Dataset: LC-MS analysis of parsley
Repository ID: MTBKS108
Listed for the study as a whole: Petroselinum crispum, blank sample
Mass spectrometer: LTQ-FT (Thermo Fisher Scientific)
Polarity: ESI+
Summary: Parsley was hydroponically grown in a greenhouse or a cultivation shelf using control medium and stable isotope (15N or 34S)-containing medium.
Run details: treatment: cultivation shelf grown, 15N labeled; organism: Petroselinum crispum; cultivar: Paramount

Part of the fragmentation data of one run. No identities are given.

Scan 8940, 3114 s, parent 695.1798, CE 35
mz	Int.
315.1872	1000
563.2164	378
609.3145	74
299.1138	61
477.2377	52
519.2255	50

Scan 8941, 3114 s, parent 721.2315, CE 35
mz	Int.
271.0888	1000
433.1686	485
559.2879	122
272.1817	67

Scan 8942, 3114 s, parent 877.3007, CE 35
mz	Int.
833.5082	1000
567.3179	986
832.3695	836
747.3615	746
729.4774	719
859.5613	557
815.3801	424
566.6830	385
437.3205	320
746.4356	294
703.3751	272
858.4692	236
728.3152	203
505.3523	183
419.2150	158
565.8748	151
702.4100	140
549.4037	113

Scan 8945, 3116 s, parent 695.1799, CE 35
mz	Int.
315.1734	1000
563.3116	382
609.2054	75
299.1730	74
477.1755	49
519.2221	44

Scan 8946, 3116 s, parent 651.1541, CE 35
mz	Int.
271.1147	1000
519.1979	610
433.2551	50
565.1658	42

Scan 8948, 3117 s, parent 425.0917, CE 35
mz	Int.
407.2240	1000
406.4688	346
389.2339	186
231.0042	162
302.9999	154
359.2758	131
415.3647	85
416.3083	72
379.3240	55
371.0998	53
320.7751	52
380.4102	52
361.3485	46
310.2802	45
299.1814	44
365.4242	42

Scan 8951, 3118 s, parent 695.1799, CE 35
mz	Int.
315.1934	1000
563.2279	406
299.1513	72
609.2531	69
477.2263	46

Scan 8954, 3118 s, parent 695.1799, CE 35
mz	Int.
315.1772	1000
563.2059	389
316.2046	148
564.2224	101
609.1971	86
299.1506	67
477.1619	45
519.1702	43

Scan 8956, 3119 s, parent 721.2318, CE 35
mz	Int.
271.1049	1000
433.1592	412
559.2596	112

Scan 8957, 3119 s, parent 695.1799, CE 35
mz	Int.
315.1445	1000
563.2264	385
299.1248	72
609.2982	68
477.1534	59

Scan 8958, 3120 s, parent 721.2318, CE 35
mz	Int.
271.1071	1000
433.1202	524
559.2792	124

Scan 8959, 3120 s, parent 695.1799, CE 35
mz	Int.
315.1788	1000
563.2175	404
316.2966	151
564.2670	88
609.1953	80
299.1548	68
477.2108	45

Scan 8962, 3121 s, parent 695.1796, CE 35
mz	Int.
315.1816	1000
563.2231	431
609.2905	82
299.1552	76
477.1713	59
519.2636	40

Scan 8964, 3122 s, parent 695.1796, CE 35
mz	Int.
315.1464	1000
563.2226	407
316.1805	162
564.2921	102
299.1291	78
609.2224	77
519.2082	40

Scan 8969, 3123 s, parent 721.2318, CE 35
mz	Int.
271.0863	1000
433.1228	474
559.3231	97

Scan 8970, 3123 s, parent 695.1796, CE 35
mz	Int.
315.1683	1000
563.2303	436
316.1652	188
564.3066	110
609.2068	89
299.1424	80
477.1710	45
519.2244	42

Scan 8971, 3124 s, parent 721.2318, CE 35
mz	Int.
271.1174	1000
433.1559	511
559.3422	114
272.1146	59

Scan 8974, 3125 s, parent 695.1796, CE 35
mz	Int.
315.1888	1000
563.2109	398
609.1747	70
299.1864	66
477.2239	64

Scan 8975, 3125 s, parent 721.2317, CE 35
mz	Int.
271.0928	1000
433.2526	473
559.3517	118

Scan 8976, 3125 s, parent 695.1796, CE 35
mz	Int.
315.1849	1000
563.2331	392
316.2064	151
564.2573	107
609.2048	77
299.1383	64

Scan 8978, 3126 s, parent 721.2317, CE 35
mz	Int.
271.1011	1000
433.1186	518
559.3591	104
272.1778	94
434.2473	63

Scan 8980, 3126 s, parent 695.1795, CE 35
mz	Int.
315.1442	1000
563.2918	398
609.1835	80
299.1957	63
477.1094	56

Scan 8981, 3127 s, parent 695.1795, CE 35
mz	Int.
315.1983	1000
563.2377	432
316.2131	134
564.2540	97
609.1616	81
299.1506	73
477.1738	44

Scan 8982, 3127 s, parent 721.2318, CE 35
mz	Int.
271.0750	1000
433.1385	421
559.3817	102

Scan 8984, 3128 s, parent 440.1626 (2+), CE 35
mz	Int.
366.2512	1000
375.2771	658
374.5590	539
365.5050	411
301.0934	355
430.4640	329
401.4051	201
402.2726	197
431.2849	161
323.2587	158
311.1464	118
569.3183	83
322.5544	80
567.3149	75
601.3826	63
310.0565	58
417.2957	51

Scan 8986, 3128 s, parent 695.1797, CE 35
mz	Int.
315.1793	1000
563.2234	390
299.1458	69
609.2215	64
477.1589	62

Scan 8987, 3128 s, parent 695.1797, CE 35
mz	Int.
315.1552	1000
563.2098	447
316.1826	158
564.3130	87
609.1788	79
299.1589	75
519.2418	44
477.1646	40

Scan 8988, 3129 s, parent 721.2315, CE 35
mz	Int.
271.1057	1000
433.1710	435
559.3541	120

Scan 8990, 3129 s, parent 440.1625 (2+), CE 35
mz	Int.
366.1216	1000
375.0011	816
301.1130	261
430.4755	201
431.3084	141
323.0892	138
401.5792	117
402.3091	103
311.2186	83
375.7321	56
569.3471	50
567.3826	42

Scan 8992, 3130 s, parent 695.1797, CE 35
mz	Int.
315.1427	1000
563.1952	409
609.2604	76
299.1203	66
477.1796	55
519.2645	41

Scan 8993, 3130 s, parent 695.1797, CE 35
mz	Int.
315.1827	1000
563.2125	369
316.2963	140
564.2226	91
609.1745	77
299.1523	60
477.1581	47

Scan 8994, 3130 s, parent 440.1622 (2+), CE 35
mz	Int.
366.0739	1000
375.2104	610
374.5583	351
301.1163	271
430.5603	205
431.2550	151
401.6278	145
323.2613	134
402.2831	104
311.2040	64
366.9198	57
569.3460	53
375.8204	51
601.4471	43
322.5783	42

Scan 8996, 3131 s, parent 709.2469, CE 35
mz	Int.
691.3626	1000
665.1392	915
690.5049	753
322.2944	541
661.2048	461
340.2899	342
700.3453	295
663.9205	287
545.4207	269
668.4790	269
310.3628	226
272.1353	225
615.6553	215
600.5606	215
307.2699	213
507.3619	207
572.3098	207
676.8392	206

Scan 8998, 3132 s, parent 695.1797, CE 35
mz	Int.
315.1766	1000
563.2103	412
609.1664	72
299.1446	72
477.2136	52
519.2789	45

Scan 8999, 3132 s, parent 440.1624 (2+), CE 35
mz	Int.
366.0591	1000
374.9866	799
301.1513	265
430.4976	207
323.0367	161
402.2621	122
431.3349	117
401.4667	100
311.2427	60
569.3366	57
366.8598	49
567.3253	46
375.9106	40

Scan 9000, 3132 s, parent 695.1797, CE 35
mz	Int.
315.1414	1000
563.1940	454
316.1395	162
564.2479	110
609.2366	79
299.1095	67
477.1407	46
519.1586	40

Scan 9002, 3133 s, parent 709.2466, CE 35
mz	Int.
691.5279	1000
271.2874	566
690.8742	540
627.6971	456
662.8643	446
588.9235	430
322.2726	415
665.4030	408
310.2215	403
500.7100	395
461.4243	354
673.5776	331
686.6270	330
438.2714	329
656.3286	311
626.8045	305
407.4258	302
619.4241	287

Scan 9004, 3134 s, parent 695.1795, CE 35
mz	Int.
315.1575	1000
563.1811	463
299.1384	71
609.2511	66

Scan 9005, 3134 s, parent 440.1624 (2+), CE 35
mz	Int.
366.2563	1000
375.2036	667
365.5726	377
430.4586	354
301.1385	344
374.5846	329
402.2555	166
323.0452	165
431.2656	151
401.4518	121
311.2128	87
569.2676	64
567.2910	60
601.3532	58
393.0598	50

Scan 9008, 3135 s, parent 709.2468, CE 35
mz	Int.
691.5079	1000
690.8236	551
665.4150	545
585.2856	386
322.1677	378
519.2692	335
664.4900	319
552.6321	312
547.1849	309
641.4739	270
561.2616	245
206.9723	227
673.1950	215
531.5304	210
613.9094	193
634.7804	177
687.0668	176
309.3059	158

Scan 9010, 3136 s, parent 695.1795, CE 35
mz	Int.
315.1467	1000
563.1999	475
299.0809	70
609.2801	66
477.1922	45

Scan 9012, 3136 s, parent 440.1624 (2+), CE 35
mz	Int.
366.2692	1000
430.5041	838
375.2946	758
365.5304	461
374.4884	377
301.0574	357
401.4718	214
431.3260	211
323.2122	182
402.3015	180
311.1448	125
567.3210	89
569.3719	77
601.2334	59
310.0583	56
322.5237	41
356.3164	41

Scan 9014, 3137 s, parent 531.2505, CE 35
mz	Int.
513.3260	1000
473.3251	513
261.2088	155
383.2845	58
251.0323	52

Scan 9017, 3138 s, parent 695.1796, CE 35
mz	Int.
315.1473	1000
563.1816	522
299.1295	65
609.2555	51

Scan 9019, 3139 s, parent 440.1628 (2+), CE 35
mz	Int.
430.3979	1000
366.2840	718
375.2389	498
365.4700	349
374.4971	246
301.1492	241
431.2479	191
401.4388	172
402.2675	114
311.2629	106
323.1607	84
567.2917	67
569.2926	44

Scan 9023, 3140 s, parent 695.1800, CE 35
mz	Int.
315.1599	1000
563.1903	560
299.1607	64
609.2057	55

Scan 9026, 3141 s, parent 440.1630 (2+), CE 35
mz	Int.
430.4823	1000
366.2903	410
375.2372	296
365.4837	279
374.4949	160
431.2990	157
401.5041	135
301.0713	131
402.2625	69
311.2036	65
323.2518	62
567.3082	51

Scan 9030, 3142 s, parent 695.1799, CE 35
mz	Int.
315.2005	1000
563.1605	544
299.1612	67
447.2648	47
609.3396	44

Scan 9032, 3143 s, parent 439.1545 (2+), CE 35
mz	Int.
430.1670	1000
365.1591	233
401.2020	109
374.1461	103
430.7954	80
311.2253	73
567.3005	68

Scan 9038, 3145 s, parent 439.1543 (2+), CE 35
mz	Int.
430.1514	1000
365.2027	238
401.3890	107
311.2126	89
430.8197	83
567.2930	75
374.3702	71
392.1467	45

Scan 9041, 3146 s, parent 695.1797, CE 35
mz	Int.
315.1755	1000
563.2455	536
299.1753	71
447.1966	42

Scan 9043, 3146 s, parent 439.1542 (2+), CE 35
mz	Int.
430.1455	1000
365.1361	272
374.2111	112
401.3293	93
567.2303	84
430.8181	78
311.1945	77

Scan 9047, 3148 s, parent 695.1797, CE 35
mz	Int.
315.1865	1000
563.1805	522
299.1232	75
447.2696	48

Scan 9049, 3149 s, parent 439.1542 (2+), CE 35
mz	Int.
430.1761	1000
365.1424	264
374.2994	131
311.1517	122
567.3035	87
401.5094	77
430.8587	58
400.8506	51
365.7861	44

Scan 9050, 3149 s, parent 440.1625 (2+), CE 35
mz	Int.
430.4578	1000
366.2859	334
365.4486	238
375.2898	209
431.2903	189
374.4270	183
311.1718	119
401.4533	94
567.2723	90
301.2009	85
323.0018	77
402.2022	47
568.3196	41
569.3037	41

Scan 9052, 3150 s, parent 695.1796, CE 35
mz	Int.
315.1438	1000
563.1597	446
299.0632	68
447.3408	45

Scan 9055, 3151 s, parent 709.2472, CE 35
mz	Int.
691.4308	1000
647.5203	113
322.1360	101
677.6918	76
545.5872	75
510.5262	66
679.5074	64
529.3648	61
345.0040	60
307.1298	60
642.4827	45
310.3452	44
676.3178	43
637.2464	43
546.3908	43
690.3994	43

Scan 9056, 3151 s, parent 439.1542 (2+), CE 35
mz	Int.
430.1483	1000
365.0917	267
311.2180	141
401.0448	124
374.2946	122
567.2979	115
430.8121	83
365.8251	48
373.6751	46

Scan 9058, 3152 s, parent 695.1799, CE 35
mz	Int.
315.1975	1000
563.1915	507
299.1050	65
447.2835	59

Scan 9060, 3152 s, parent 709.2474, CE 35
mz	Int.
691.5547	1000
322.2659	163
663.5283	120
323.1270	108
647.6332	105
690.3612	79
207.0774	76
673.4633	73
529.2938	71
642.9615	70
498.1723	66
507.2467	60
271.0698	46
379.2396	42

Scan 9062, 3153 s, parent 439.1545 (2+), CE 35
mz	Int.
430.1607	1000
365.1194	290
374.0758	221
311.1952	173
567.2869	171
401.0684	145
430.8002	80
421.2550	62

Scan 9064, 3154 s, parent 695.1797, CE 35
mz	Int.
315.1523	1000
563.1774	523
299.1037	66

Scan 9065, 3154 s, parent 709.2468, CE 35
mz	Int.
691.5879	1000
663.4656	185
322.2076	160
690.5347	123
647.4718	120
323.0901	109
529.4478	82
368.9905	72
611.0632	67
310.3579	66
673.6495	66
484.4664	57
679.4998	55
539.5061	53
580.4077	50
694.3987	48
207.0788	48
643.2053	43

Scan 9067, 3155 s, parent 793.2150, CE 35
mz	Int.
519.1978	1000
271.0828	936
545.4177	140
520.2167	80
433.1792	75

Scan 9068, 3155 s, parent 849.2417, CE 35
mz	Int.
519.2167	1000
271.1752	519
831.3594	436
787.4022	214
433.2458	122
565.2853	78
583.3630	67
830.4127	52
813.2338	52

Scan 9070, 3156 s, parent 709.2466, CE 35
mz	Int.
691.5211	1000
647.5927	355
663.6450	148
322.2070	115
619.1722	79
529.3237	76
587.2946	67
620.9501	59
585.1074	53
700.8022	52
690.4092	48
413.2707	43
548.5139	43
340.0750	43
547.4711	43
521.5038	41
642.1772	40

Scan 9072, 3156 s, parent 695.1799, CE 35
mz	Int.
315.1996	1000
563.1578	532
299.1185	74
447.1476	73

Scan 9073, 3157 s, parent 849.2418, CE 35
mz	Int.
519.2754	1000
271.0889	568
831.3376	460
787.3033	142
433.2678	82
565.2796	65
830.6920	56
583.2494	55

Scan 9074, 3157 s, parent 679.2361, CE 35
mz	Int.
661.5950	1000
660.6853	517
635.6083	473
647.5444	367
503.3538	210
634.7568	199
323.2344	177
592.8130	150
515.5873	144
517.2234	144
656.2182	131
549.1428	130
649.5078	125
335.1765	125
648.8879	122
355.2737	116
439.0782	113
558.4439	108

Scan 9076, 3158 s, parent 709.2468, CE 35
mz	Int.
691.5787	1000
647.6305	207
690.4637	151
322.1908	112
699.5080	92
545.2961	83
673.3667	60
663.4333	56
529.5422	51
547.0300	49
665.2138	45

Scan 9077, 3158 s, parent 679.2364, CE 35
mz	Int.
635.5231	1000
661.6467	715
660.9797	623
648.7659	579
322.2171	510
660.0368	427
321.2775	348
521.5400	340
647.3049	322
311.1664	313
649.4868	284
496.9637	256
625.5087	211
340.1788	209
339.3149	198
663.5034	186
271.0096	182
589.5074	179

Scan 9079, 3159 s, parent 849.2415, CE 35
mz	Int.
519.2057	1000
271.1353	556
831.3360	383
787.3087	139
433.1890	93
565.3629	70
583.2663	67
830.2695	52

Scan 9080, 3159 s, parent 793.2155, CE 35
mz	Int.
519.1744	1000
271.0832	905
545.3613	129
775.4832	63
520.2437	52
433.2308	51
597.0357	45

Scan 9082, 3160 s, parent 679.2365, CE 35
mz	Int.
661.4023	1000
635.2930	517
647.2471	369
339.2319	327
613.4552	306
643.3623	297
660.4667	290
321.0422	271
322.2054	235
547.1925	209
323.2537	200
646.3332	189
649.0991	177
325.3262	146
549.7419	146
311.2265	120
419.1051	117
503.4881	111
